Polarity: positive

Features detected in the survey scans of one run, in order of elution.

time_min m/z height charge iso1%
5.02 167.012 2.1e4 - -
5.02 158.961 8.5e3 - -
5.02 90.526 5.0e3 - -
5.02 282.907 4.6e3 - -
5.02 255.945 2.0e4 - -
5.03 272.257 8.5e3 - -
5.04 129.979 3.5e3 - -
5.04 786.596 2.9e3 - -
5.05 218.151 4.7e3 - -
5.05 260.235 2.8e3 - -
5.06 225.911 2.7e3 - -
5.07 260.925 2.9e3 - -
5.07 216.950 3.6e3 - -
5.07 168.023 3.0e3 - -
5.07 229.139 2.7e3 - -
5.08 126.989 4.7e3 - -
5.08 245.917 2.6e3 - -
5.09 239.966 1.1e4 - -
5.09 282.903 4.6e3 - -
5.09 249.918 2.7e3 - -
5.10 443.233 6.2e3 1 29
5.11 491.228 2.0e4 1 24
5.11 535.205 1.0e4 1 26
5.11 244.264 4.7e3 - -
5.11 320.104 3.4e3 - -
5.11 173.929 3.0e3 - -
5.11 318.105 7.2e3 - -
5.12 272.933 1.0e4 - -
5.14 184.002 1.2e4 - -
5.16 254.249 9.6e3 - -
5.16 348.215 4.3e3 - -
5.17 214.252 1.1e4 - -
5.17 350.988 4.0e3 - -
5.17 348.989 5.0e3 - -
5.18 255.942 1.7e4 - -
5.18 327.178 3.7e3 - -
5.19 419.239 4.2e3 - -
5.19 432.296 2.9e3 - -
5.19 520.346 7.0e3 1 26
5.19 476.320 5.3e3 1 31
